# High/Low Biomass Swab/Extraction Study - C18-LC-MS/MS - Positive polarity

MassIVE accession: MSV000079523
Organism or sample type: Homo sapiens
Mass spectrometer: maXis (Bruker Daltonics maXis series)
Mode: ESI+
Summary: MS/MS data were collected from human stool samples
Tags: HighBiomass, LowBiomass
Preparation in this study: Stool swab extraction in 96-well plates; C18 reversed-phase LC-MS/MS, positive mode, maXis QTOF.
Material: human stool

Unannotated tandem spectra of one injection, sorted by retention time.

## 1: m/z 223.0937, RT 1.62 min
m/z,Rel. Int.
97.0641,34
97.9681,30
109.0999,27
130.9620,22
135.1010,32
137.0631,24
139.0418,33
147.1245,34
152.9446,22
153.0971,31
155.9765,22
158.0042,30
159.0005,30
159.9651,21
160.9897,24
161.0856,38
165.0665,26
177.9529,35
178.9462,36
181.1230,15
182.9014,18
187.1146,25
194.0890,37
195.1124,24
195.9771,35
198.1428,31
199.0591,25
201.0754,27
203.9244,26
204.0522,26
204.1129,32
207.1396,27
211.0552,38
213.1109,32
216.9828,34
223.0946,100

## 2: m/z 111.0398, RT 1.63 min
m/z,Rel. Int.
79.0191,97
87.0008,100
88.0210,97
93.0690,84
97.0288,70
99.0130,23
99.0941,30
100.0345,68
105.0391,84
111.0428,77

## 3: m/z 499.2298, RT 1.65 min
m/z,Rel. Int.
86.0668,20
105.0308,19
157.0802,18
192.0831,19
233.1007,17
237.0574,14
242.9340,18
248.2463,20
254.1102,14
260.9924,19
261.1080,67
262.1126,34
262.1661,22
265.1425,19
267.0560,15
267.1633,14
294.9805,14
295.0419,15
300.9520,15
320.0821,16
324.2180,14
327.2177,14
329.0128,20
337.1061,82
338.1071,27
341.0710,18
344.0627,19
361.1566,19
363.0634,21
365.1344,100
366.1389,39
383.0454,16
389.0298,15
414.4064,16
417.1144,15
476.1374,16

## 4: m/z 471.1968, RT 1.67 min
m/z,Rel. Int.
157.0832,12
181.0506,13
217.0704,14
226.1235,13
233.0827,20
234.0821,13
239.0051,14
254.0150,14
254.0499,17
261.1081,68
262.1103,11
263.0746,12
267.0819,13
274.0608,16
275.1216,12
291.0801,11
295.0897,14
297.0259,12
301.1407,24
302.0497,12
306.0990,12
312.0374,15
313.1131,16
330.0515,14
331.0562,26
335.1412,12
337.1037,100
374.0133,11
382.0226,13
383.0686,13
391.1463,11
395.0527,12
405.1497,11
408.1487,12
427.0932,11
427.1507,12

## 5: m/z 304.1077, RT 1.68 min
m/z,Rel. Int.
96.0910,30
105.0349,28
113.0220,33
114.0983,34
137.0594,68
138.0608,28
155.9763,23
157.0857,28
181.0504,24
183.0545,32
197.0080,26
197.9020,23
199.0677,28
205.0614,38
213.0904,23
215.0584,28
217.0749,21
217.8796,39
229.0147,27
237.9520,27
239.0512,33
242.0176,35
244.0912,35
245.0738,100
247.0510,26
247.0885,29
261.0341,22
262.0437,22
274.9502,27
276.1581,28
284.0574,25
285.1057,24
285.1710,27
286.0883,31
287.0542,21
287.1182,24

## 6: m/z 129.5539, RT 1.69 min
m/z,Rel. Int.
77.0145,21
77.9947,21
82.0207,36
84.0826,31
84.9591,30
97.9888,10
101.9826,25
108.0330,41
109.0394,37
111.0439,20
111.0753,25
112.0876,41
118.0476,68
119.0222,15
121.9597,23
127.0510,100

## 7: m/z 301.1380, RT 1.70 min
m/z,Rel. Int.
85.1011,41
105.0471,49
107.0824,34
137.0602,100
144.1111,36
147.1124,38
161.0425,44
163.0712,38
166.7951,35
170.0539,32
172.0979,38
181.0453,42
184.1294,32
200.0025,36
202.9941,40
209.1128,38
215.1794,33
221.0844,51
223.0308,35
226.0219,39
239.0267,34
239.0636,33
259.0208,40
260.1227,34
261.0887,41
262.0663,35
263.8136,41
267.1665,35
268.0642,38
271.9092,38
277.0708,32
283.0297,32
283.0899,39
283.1727,86
285.2415,45
297.0580,38

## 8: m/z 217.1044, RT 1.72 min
m/z,Rel. Int.
104.0389,31
105.0335,100
125.9797,17
136.0223,23
138.0261,24
143.1033,25
151.0376,20
157.0898,38
158.0813,24
159.0982,24
160.9920,55
161.8384,18
168.0738,22
176.9332,28
179.0034,21
180.9491,17
183.0681,25
183.1006,17
192.9522,21
194.9486,21
195.0530,67
197.0054,44
199.0968,17
200.0730,15
202.1142,30
203.0339,18
204.0493,21
209.0065,17
210.0916,24
210.1463,17
210.9974,18
215.0279,17
217.1063,62

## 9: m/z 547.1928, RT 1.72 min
m/z,Rel. Int.
115.9578,11
163.1436,11
185.0750,14
192.9550,12
200.9485,16
229.0721,16
230.0300,12
231.1712,10
233.0796,24
241.9714,10
253.0592,12
256.0600,11
262.1212,10
280.9932,14
284.1045,12
301.0418,13
305.0150,11
336.9529,11
337.1058,100
338.1073,23
355.1329,11
375.1295,11
397.1185,10
398.0700,11
409.0533,12
427.1757,12
436.0521,11
439.2297,11
440.1427,15
447.1529,11
499.1240,13
509.2892,12
526.5092,13
532.0529,14
534.2059,14
545.3425,11

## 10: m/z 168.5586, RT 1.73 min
m/z,Rel. Int.
80.9457,47
81.0316,45
95.0454,37
99.9708,44
105.0363,50
106.0378,14
108.0248,49
109.0285,92
109.0667,50
109.1041,31
110.0093,36
110.0677,42
113.9689,53
118.0482,43
122.0739,42
123.0777,62
126.0288,37
126.9523,49
126.9702,42
128.0186,46
133.0177,33
137.0189,31
137.0352,62
140.0822,57
141.0543,100
141.9717,38
142.0066,36
144.9611,44
149.9668,46
151.0817,42
152.0019,35
152.0779,53
154.0728,47
164.1992,53
166.0591,34

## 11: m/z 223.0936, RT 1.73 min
m/z,Rel. Int.
97.9711,20
105.0350,19
109.0273,21
137.0212,23
137.0934,18
139.9646,22
143.1057,20
144.0587,23
145.1034,20
159.0389,29
159.9679,23
161.0578,28
161.8915,21
163.0877,22
166.8414,29
177.0258,22
177.0840,20
178.9994,23
179.1164,22
179.1431,23
180.0890,18
180.9438,23
183.0520,20
183.1031,22
186.0554,23
188.1086,23
198.9861,23
199.9492,18
202.9460,19
204.0351,25
204.9876,34
206.9450,25
207.1424,20
211.1245,22
219.0376,25
223.0952,100

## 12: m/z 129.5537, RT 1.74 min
m/z,Rel. Int.
75.0779,62
81.0720,62
83.9550,22
84.9584,69
88.9533,97
97.9908,52
109.0356,58
111.0792,73
117.0222,89
117.0501,81
118.0050,49
118.0436,100
118.0579,84
126.0489,29
127.0519,90
